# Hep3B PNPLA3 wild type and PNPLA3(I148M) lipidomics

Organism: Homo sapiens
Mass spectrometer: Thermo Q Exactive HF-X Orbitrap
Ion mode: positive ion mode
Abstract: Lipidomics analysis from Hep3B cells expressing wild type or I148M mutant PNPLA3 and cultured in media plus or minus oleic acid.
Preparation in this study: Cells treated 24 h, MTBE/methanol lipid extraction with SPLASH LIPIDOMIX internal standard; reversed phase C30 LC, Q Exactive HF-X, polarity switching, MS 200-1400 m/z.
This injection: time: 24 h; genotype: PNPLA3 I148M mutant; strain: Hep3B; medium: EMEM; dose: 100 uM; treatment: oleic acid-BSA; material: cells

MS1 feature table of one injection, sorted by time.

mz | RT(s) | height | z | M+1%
493.4247 | 1145 | 4.4e6 | 1 | 36
813.6366 | 1145 | 3.9e6 | 1 | 66
495.4407 | 1145 | 3.9e6 | 1 | 34
750.6961 | 1145 | 2.9e6 | 1 | 58
999.7410 | 1145 | 2.9e6 | 1 | 78
1392.9901 | 1145 | 2.6e6 | 1 | 84
520.5084 | 1145 | 1.8e6 | 1 | 49
1021.7960 | 1145 | 1.7e6 | 1 | 61
1015.7155 | 1145 | 1.2e6 | 1 | 86
383.3303 | 1145 | 1.1e6 | - | -
835.7561 | 1145 | 1.0e6 | - | -
724.6818 | 1145 | 9.8e5 | - | -
939.7388 | 1145 | 8.1e5 | 1 | 63
619.5292 | 1145 | 7.3e5 | - | -
451.4143 | 1145 | 6.1e5 | - | -
848.7335 | 1146 | 3.3e6 | 1 | 76
973.7270 | 1146 | 2.0e6 | 1 | 67
1401.9784 | 1146 | 1.8e6 | 1 | 75
759.6727 | 1146 | 1.6e6 | 1 | 48
1423.9603 | 1146 | 9.4e5 | - | -
989.6993 | 1146 | 8.0e5 | - | -
1572.3351 | 1146 | 6.9e5 | 1 | 98
904.8318 | 1146 | 6.1e5 | - | -
802.7647 | 1146 | 6.0e5 | - | -
645.4965 | 1146 | 5.2e5 | - | -
1567.3806 | 1147 | 1.2e6 | 1 | 118
726.6905 | 1147 | 7.7e5 | - | -
912.7121 | 1147 | 7.1e5 | - | -
991.7105 | 1147 | 6.6e5 | - | -
804.7789 | 1148 | 5.4e6 | 1 | 55
778.7639 | 1148 | 7.0e5 | - | -
830.7246 | 1149 | 4.4e6 | 1 | 64
1483.0353 | 1149 | 5.6e5 | - | -
424.3630 | 1149 | 5.2e5 | - | -
547.4716 | 1149 | 6.3e6 | 1 | 38
893.7420 | 1149 | 2.6e6 | - | -
570.4574 | 1149 | 1.9e6 | - | -
1046.8163 | 1149 | 8.8e5 | - | -
1424.9638 | 1149 | 7.8e5 | - | -
1427.9940 | 1150 | 4.7e6 | 1 | 94
889.6669 | 1150 | 4.0e6 | 1 | 51
946.8365 | 1150 | 2.8e6 | 1 | 66
623.5028 | 1150 | 1.4e6 | 1 | 46
1644.4154 | 1150 | 1.0e6 | - | -
518.4925 | 1150 | 1.0e6 | - | -
1619.4100 | 1150 | 9.1e5 | - | -
1599.3573 | 1150 | 8.7e5 | - | -
1403.9859 | 1150 | 8.5e5 | - | -
569.4554 | 1150 | 7.1e5 | - | -
1649.3714 | 1150 | 6.4e5 | - | -
776.5724 | 1150 | 6.3e5 | - | -
1001.9040 | 1150 | 6.2e5 | - | -
605.5471 | 1150 | 5.5e5 | - | -
847.6777 | 1151 | 3.3e6 | - | -
882.7548 | 1151 | 1.9e6 | - | -
1449.9713 | 1151 | 1.8e6 | 1 | 96
863.6506 | 1151 | 8.9e5 | - | -
787.6053 | 1151 | 7.6e5 | - | -
512.3005 | 1151 | 6.0e5 | - | -
313.1431 | 1151 | 5.8e5 | - | -
223.6847 | 1151 | 5.3e5 | - | -
852.7153 | 1151 | 5.2e5 | - | -
950.7778 | 1152 | 3.8e6 | 1 | 67
1496.0403 | 1152 | 3.3e6 | - | -
1695.4421 | 1152 | 1.5e6 | 1 | 81
937.8030 | 1152 | 1.1e6 | - | -
1746.4576 | 1152 | 9.5e5 | - | -
1595.4011 | 1152 | 8.8e5 | - | -
826.6898 | 1152 | 8.2e5 | - | -
1721.4549 | 1152 | 8.0e5 | 1 | 80
716.5514 | 1152 | 7.5e5 | - | -
223.6901 | 1152 | 5.7e5 | - | -
549.4875 | 1153 | 5.8e6 | 1 | 41
915.6835 | 1153 | 4.5e6 | 1 | 70
932.7692 | 1153 | 3.0e6 | 1 | 86
523.4720 | 1153 | 1.7e6 | - | -
1669.4288 | 1153 | 1.3e6 | 1 | 122
1643.4137 | 1153 | 1.0e6 | - | -
1645.4220 | 1153 | 8.5e5 | - | -
1674.3852 | 1153 | 8.0e5 | 1 | 131
596.4748 | 1153 | 7.7e5 | - | -
597.4866 | 1153 | 5.8e5 | - | -
878.7319 | 1153 | 5.3e5 | - | -
575.5028 | 1154 | 7.2e6 | - | -
874.7490 | 1154 | 3.8e6 | 1 | 57
1454.0089 | 1154 | 3.4e6 | 1 | 85
573.4872 | 1154 | 2.1e6 | 1 | 48
1620.4144 | 1154 | 1.2e6 | 1 | 87
411.3616 | 1154 | 1.2e6 | - | -
595.4714 | 1154 | 1.1e6 | - | -
468.3890 | 1154 | 8.3e5 | - | -
391.2836 | 1154 | 6.3e5 | - | -
1647.4307 | 1154 | 6.2e5 | - | -
864.7649 | 1154 | 6.0e5 | - | -
801.6906 | 1154 | 5.9e5 | - | -
720.6510 | 1154 | 4.9e5 | - | -
839.6519 | 1155 | 3.7e6 | 1 | 65
519.4403 | 1155 | 2.9e6 | 1 | 46
724.6797 | 1155 | 1.6e6 | - | -
1593.3964 | 1155 | 8.8e5 | 1 | 124
861.7731 | 1155 | 8.1e5 | - | -
1625.3718 | 1155 | 6.4e5 | - | -
204.6772 | 1155 | 5.2e5 | - | -
1475.9870 | 1156 | 1.5e6 | 1 | 110
602.5220 | 1156 | 1.4e6 | - | -
1681.4040 | 1156 | 1.2e6 | 1 | 100
399.2515 | 1156 | 1.0e6 | - | -
455.3151 | 1156 | 5.4e5 | - | -
885.6729 | 1157 | 5.8e6 | 1 | 73
936.7427 | 1157 | 3.1e6 | 1 | 46
901.6464 | 1157 | 1.7e6 | 1 | 79
1250.1366 | 1157 | 1.4e6 | - | -
1268.1622 | 1157 | 1.3e6 | - | -
214.3779 | 1157 | 1.2e6 | - | -
713.5496 | 1157 | 1.2e6 | - | -
603.4403 | 1157 | 1.2e6 | - | -
671.5028 | 1157 | 1.1e6 | - | -
535.3775 | 1157 | 9.6e5 | - | -
467.3150 | 1157 | 8.3e5 | - | -
218.2111 | 1157 | 7.9e5 | - | -
509.3619 | 1157 | 7.7e5 | - | -
739.5713 | 1157 | 7.4e5 | - | -
591.4399 | 1157 | 6.7e5 | - | -
975.7407 | 1158 | 5.8e6 | 1 | 59
939.7407 | 1158 | 1.2e6 | 1 | 63
619.5292 | 1158 | 1.1e6 | - | -
625.5182 | 1158 | 7.3e5 | - | -
945.8234 | 1158 | 3.3e6 | - | -
991.7134 | 1158 | 2.7e6 | 1 | 57
965.6986 | 1158 | 2.0e6 | - | -
1026.8126 | 1158 | 1.4e6 | 1 | 86
949.7259 | 1159 | 3.5e6 | 1 | 58
958.7849 | 1159 | 2.0e6 | 1 | 72
1017.7301 | 1159 | 9.4e5 | 1 | 62
546.2846 | 1159 | 6.2e5 | - | -
1023.8170 | 1160 | 2.9e6 | 1 | 62
900.7647 | 1160 | 2.9e6 | 1 | 60
1001.7538 | 1160 | 2.1e6 | 1 | 87
866.7790 | 1160 | 1.6e6 | 1 | 69
913.7247 | 1160 | 1.3e6 | - | -
1566.4135 | 1160 | 8.7e5 | - | -
865.6663 | 1161 | 3.7e6 | 1 | 48
1022.8142 | 1161 | 2.7e6 | - | -
886.7470 | 1161 | 1.8e6 | 1 | 77
282.2789 | 1161 | 1.1e6 | - | -
860.7320 | 1161 | 1.0e6 | - | -
760.6745 | 1161 | 9.2e5 | - | -
1497.0505 | 1162 | 2.9e6 | 1 | 96
1433.0217 | 1162 | 1.9e6 | 1 | 89
785.6628 | 1162 | 1.5e6 | - | -
595.4715 | 1162 | 1.4e6 | - | -
507.4405 | 1162 | 9.1e5 | - | -
527.4345 | 1162 | 6.7e5 | - | -
223.9354 | 1162 | 5.7e5 | - | -
915.6839 | 1163 | 6.7e6 | 1 | 57
950.7800 | 1163 | 6.4e6 | - | -
549.4873 | 1163 | 5.7e6 | 1 | 47
937.7788 | 1163 | 2.8e6 | - | -
938.7847 | 1163 | 2.8e6 | 1 | 36
1747.4730 | 1163 | 2.6e6 | 1 | 88
1459.0358 | 1163 | 2.4e6 | 1 | 82
545.4559 | 1163 | 2.3e6 | 1 | 36
811.6771 | 1163 | 2.2e6 | 1 | 60
878.7305 | 1163 | 1.5e6 | - | -
1695.4445 | 1163 | 1.2e6 | 1 | 92
892.6878 | 1163 | 1.1e6 | - | -
615.4865 | 1163 | 9.2e5 | - | -
408.3679 | 1163 | 7.8e5 | - | -
754.6918 | 1164 | 5.1e6 | 1 | 56
873.6935 | 1164 | 3.7e6 | 1 | 68
911.7694 | 1164 | 2.7e6 | 1 | 60
1721.4597 | 1164 | 2.0e6 | 1 | 106
889.6672 | 1164 | 1.8e6 | - | -
895.6537 | 1164 | 1.6e6 | - | -
700.6062 | 1164 | 1.5e6 | - | -
1802.4474 | 1164 | 1.2e6 | 1 | 105
971.8420 | 1164 | 9.7e5 | - | -
1726.4143 | 1164 | 9.6e5 | - | -
571.4707 | 1164 | 7.5e5 | - | -
313.2731 | 1164 | 6.9e5 | - | -
682.6533 | 1165 | 7.0e6 | - | -
1797.4893 | 1165 | 3.8e6 | 1 | 127
577.5180 | 1165 | 2.7e6 | - | -
523.4718 | 1165 | 2.3e6 | 1 | 39
1771.4731 | 1165 | 2.1e6 | 1 | 115
902.6304 | 1165 | 1.5e6 | 1 | 83
886.9800 | 1165 | 1.4e6 | 1 | 61
438.3783 | 1165 | 1.1e6 | - | -
512.4151 | 1165 | 1.0e6 | - | -
995.8467 | 1165 | 8.4e5 | - | -
1685.4538 | 1165 | 7.5e5 | - | -
223.6845 | 1165 | 7.5e5 | - | -
1823.5088 | 1166 | 5.0e6 | 1 | 122
665.5979 | 1166 | 4.4e6 | - | -
649.5188 | 1166 | 4.3e6 | 1 | 32
912.6552 | 1166 | 4.1e6 | - | -
928.9926 | 1166 | 3.8e6 | - | -
962.8144 | 1166 | 3.5e6 | 1 | 62
621.4875 | 1166 | 3.4e6 | 1 | 46
921.6647 | 1166 | 3.1e6 | - | -
921.8594 | 1166 | 2.7e6 | - | -
913.6464 | 1166 | 2.7e6 | - | -
930.0097 | 1166 | 2.6e6 | 1 | 30
904.7481 | 1166 | 2.2e6 | - | -
961.7972 | 1166 | 1.8e6 | - | -
921.6857 | 1166 | 1.8e6 | - | -
623.5013 | 1166 | 1.8e6 | - | -
535.4714 | 1166 | 1.7e6 | - | -
1749.4811 | 1166 | 1.6e6 | - | -
230.1880 | 1166 | 1.5e6 | - | -
1710.4592 | 1166 | 1.4e6 | - | -
813.6835 | 1166 | 1.1e6 | - | -
230.4388 | 1166 | 1.1e6 | - | -
230.1947 | 1166 | 1.1e6 | - | -
561.4872 | 1166 | 1.0e6 | - | -
394.3525 | 1166 | 9.7e5 | - | -
1033.8966 | 1166 | 9.2e5 | - | -
302.7923 | 1166 | 9.1e5 | - | -
230.4452 | 1166 | 9.1e5 | - | -
452.3940 | 1166 | 9.1e5 | - | -
701.5823 | 1166 | 8.8e5 | - | -
504.0405 | 1166 | 8.4e5 | - | -
986.8850 | 1166 | 8.3e5 | - | -
822.7546 | 1166 | 2.0e6 | - | -
719.6489 | 1166 | 1.3e6 | - | -
1735.4719 | 1166 | 9.7e5 | - | -
686.6570 | 1166 | 7.8e5 | - | -
1778.4475 | 1166 | 7.4e5 | - | -
992.8239 | 1167 | 1.1e6 | 1 | 64
602.5218 | 1167 | 6.8e5 | - | -
796.7381 | 1168 | 5.5e6 | 1 | 40
1022.8156 | 1168 | 5.4e6 | 1 | 88
913.7248 | 1168 | 9.9e5 | 1 | 90
1000.8989 | 1168 | 8.9e5 | - | -
944.8245 | 1168 | 8.3e5 | - | -
1486.0572 | 1168 | 8.2e5 | - | -
723.5096 | 1168 | 8.2e5 | - | -
1849.5232 | 1168 | 7.3e5 | 1 | 166
533.4563 | 1168 | 6.3e5 | - | -
716.5523 | 1168 | 6.3e5 | - | -
967.7142 | 1169 | 3.9e6 | 1 | 70
746.6578 | 1169 | 3.0e6 | 1 | 28
1565.4110 | 1169 | 2.7e6 | 1 | 80
419.3150 | 1169 | 1.2e6 | - | -
988.8307 | 1169 | 8.3e5 | - | -
726.6911 | 1169 | 7.6e5 | - | -
391.2834 | 1169 | 6.9e5 | - | -
856.7390 | 1170 | 5.3e6 | - | -
837.6927 | 1170 | 3.1e6 | 1 | 50
888.7636 | 1170 | 2.7e6 | 1 | 56
1002.8090 | 1170 | 2.4e6 | 1 | 72
369.3512 | 1170 | 2.0e6 | - | -
969.8351 | 1170 | 1.7e6 | 1 | 71
516.5135 | 1170 | 1.5e6 | - | -
887.7087 | 1170 | 1.5e6 | 1 | 69
717.6125 | 1170 | 1.3e6 | - | -
1548.3867 | 1170 | 1.1e6 | - | -
931.9157 | 1170 | 1.0e6 | - | -
563.5031 | 1170 | 7.0e5 | - | -
863.7094 | 1171 | 1.5e6 | - | -
994.7339 | 1171 | 1.1e6 | - | -
968.9164 | 1172 | 2.2e6 | 1 | 81
951.8850 | 1172 | 1.6e6 | 1 | 83
984.8016 | 1172 | 1.5e6 | - | -
862.7487 | 1172 | 1.1e6 | - | -
993.7293 | 1172 | 1.0e6 | - | -
1010.8173 | 1172 | 1.0e6 | - | -
313.1428 | 1172 | 6.4e5 | - | -
914.7755 | 1172 | 6.1e5 | - | -
970.7854 | 1173 | 7.2e6 | 1 | 68
1421.0206 | 1173 | 6.8e6 | 1 | 79
977.7546 | 1173 | 2.9e6 | 1 | 79
383.3302 | 1173 | 1.7e6 | - | -
1451.9891 | 1173 | 1.4e6 | 1 | 101
1395.0065 | 1173 | 1.2e6 | 1 | 83
1403.9969 | 1173 | 1.2e6 | 1 | 80
882.8064 | 1173 | 1.2e6 | 1 | 67
864.7580 | 1173 | 8.5e5 | - | -
996.8562 | 1173 | 8.2e5 | - | -
743.6768 | 1173 | 5.8e5 | - | -
718.6457 | 1174 | 2.7e6 | - | -
1267.1540 | 1174 | 1.0e6 | 1 | 120
672.5255 | 1174 | 1.0e6 | - | -
926.7800 | 1175 | 7.3e6 | 1 | 50
891.6838 | 1175 | 7.0e6 | 1 | 64
912.8019 | 1175 | 2.6e6 | 1 | 53
985.8029 | 1175 | 1.4e6 | - | -
1251.1416 | 1175 | 1.2e6 | - | -
1686.4620 | 1175 | 7.6e5 | - | -
217.6845 | 1175 | 6.6e5 | - | -
917.6982 | 1175 | 6.4e6 | 1 | 58
1723.4755 | 1175 | 4.3e6 | 1 | 128
1430.0098 | 1175 | 3.2e6 | 1 | 100
571.4718 | 1175 | 2.8e6 | 1 | 44
684.6113 | 1175 | 2.3e6 | - | -
938.8175 | 1175 | 2.2e6 | - | -
878.3125 | 1175 | 2.2e6 | - | -
1456.0246 | 1175 | 2.0e6 | 1 | 119
1754.4521 | 1175 | 1.8e6 | 1 | 130
1729.4314 | 1175 | 1.8e6 | - | -
854.7304 | 1175 | 1.4e6 | - | -
864.2825 | 1175 | 1.4e6 | - | -
879.3277 | 1175 | 1.2e6 | - | -
1026.8330 | 1175 | 8.8e5 | - | -
952.7959 | 1176 | 6.6e6 | 1 | 60
1749.4906 | 1176 | 4.7e6 | 1 | 145
904.6685 | 1176 | 3.1e6 | - | -
1697.4589 | 1176 | 2.2e6 | 1 | 110
1780.4620 | 1176 | 1.6e6 | 1 | 91
1478.0082 | 1176 | 1.3e6 | 1 | 86
701.5824 | 1176 | 1.0e6 | - | -
224.1942 | 1176 | 1.0e6 | - | -
338.3413 | 1176 | 9.8e5 | - | -
224.4392 | 1176 | 7.8e5 | - | -
1775.5064 | 1177 | 4.9e6 | 1 | 141
625.5188 | 1177 | 3.0e6 | 1 | 36
879.7412 | 1177 | 2.9e6 | 1 | 70
651.5342 | 1177 | 2.0e6 | - | -
224.1880 | 1177 | 1.1e6 | - | -
703.6256 | 1178 | 5.5e6 | - | -
1801.5207 | 1178 | 3.0e6 | 1 | 90
597.4874 | 1178 | 2.9e6 | 1 | 38
853.7257 | 1178 | 2.3e6 | - | -
1730.4409 | 1178 | 1.9e6 | - | -
979.8145 | 1178 | 1.8e6 | - | -
599.5022 | 1178 | 1.7e6 | - | -
1704.4287 | 1178 | 1.4e6 | - | -
1699.4743 | 1179 | 7.0e6 | 1 | 115
1673.4595 | 1179 | 6.1e6 | 1 | 104
943.7155 | 1179 | 2.9e6 | 1 | 66
1648.4474 | 1179 | 2.4e6 | - | -
878.7714 | 1179 | 1.7e6 | - | -
1828.5395 | 1179 | 1.3e6 | - | -
600.4676 | 1179 | 1.2e6 | - | -
876.7634 | 1180 | 7.0e6 | - | -
1603.3853 | 1181 | 5.0e6 | - | -
821.6503 | 1181 | 3.4e6 | - | -
815.6514 | 1181 | 3.1e6 | 1 | 58
1602.3810 | 1181 | 3.1e6 | - | -
836.7680 | 1181 | 2.4e6 | - | -
851.7532 | 1181 | 2.4e6 | - | -
841.6676 | 1182 | 4.5e6 | 1 | 58
214.3838 | 1182 | 3.2e6 | - | -
205.1809 | 1182 | 1.6e6 | - | -
496.4221 | 1182 | 1.4e6 | - | -
703.6547 | 1182 | 1.3e6 | - | -
882.7541 | 1182 | 5.8e6 | - | -
813.9098 | 1182 | 4.7e6 | - | -
827.6556 | 1182 | 4.1e6 | 1 | 54
1545.3955 | 1182 | 4.1e6 | 1 | 112
877.7666 | 1182 | 4.0e6 | - | -
1628.3980 | 1182 | 3.8e6 | 1 | 111
854.0030 | 1182 | 3.7e6 | - | -
1654.4165 | 1182 | 3.1e6 | 1 | 116
839.5969 | 1182 | 2.9e6 | - | -
788.2145 | 1182 | 2.2e6 | - | -
855.0186 | 1182 | 1.9e6 | - | -
205.4319 | 1182 | 1.2e6 | - | -
827.7013 | 1183 | 2.9e6 | - | -
773.6623 | 1183 | 2.0e6 | - | -
302.7900 | 1183 | 1.6e6 | - | -
803.7112 | 1183 | 1.2e6 | - | -
205.4366 | 1183 | 1.2e6 | - | -
211.9406 | 1184 | 1.2e6 | - | -
902.7813 | 1185 | 6.8e6 | 1 | 60
888.7977 | 1185 | 2.9e6 | 1 | 51
960.8024 | 1185 | 2.6e6 | - | -
1680.4304 | 1185 | 2.5e6 | - | -
211.9357 | 1185 | 1.6e6 | - | -
211.6846 | 1185 | 1.6e6 | - | -
211.6900 | 1185 | 1.5e6 | - | -
701.6542 | 1185 | 1.1e6 | - | -
623.5033 | 1186 | 5.9e6 | 1 | 48
1827.5392 | 1186 | 3.9e6 | 1 | 84
978.8115 | 1186 | 3.7e6 | - | -
944.7183 | 1186 | 2.9e6 | - | -
683.6566 | 1186 | 2.7e6 | - | -
230.6924 | 1186 | 1.5e6 | - | -
339.2890 | 1186 | 1.2e6 | - | -
1777.5185 | 1187 | 7.2e6 | 1 | 114
1802.5252 | 1187 | 5.2e6 | - | -
917.7001 | 1187 | 2.8e6 | - | -
1776.5105 | 1187 | 2.6e6 | - | -
1757.4651 | 1187 | 2.2e6 | 1 | 76
1682.4375 | 1187 | 2.0e6 | - | -
1731.4486 | 1187 | 1.8e6 | 1 | 84
1267.1599 | 1188 | 2.7e6 | 1 | 102
313.3209 | 1188 | 2.0e6 | - | -
1679.4888 | 1188 | 1.9e6 | - | -
600.4679 | 1188 | 1.1e6 | - | -
214.3800 | 1189 | 4.2e6 | - | -
1706.4446 | 1189 | 2.1e6 | 1 | 99
605.5415 | 1189 | 1.9e6 | - | -
597.4871 | 1189 | 1.8e6 | - | -
829.7268 | 1189 | 1.8e6 | - | -
218.1886 | 1189 | 1.1e6 | - | -
1681.4332 | 1190 | 3.9e6 | - | -
1250.1354 | 1190 | 2.5e6 | 1 | 109
875.7082 | 1190 | 1.7e6 | - | -
867.6841 | 1190 | 5.0e6 | 1 | 56
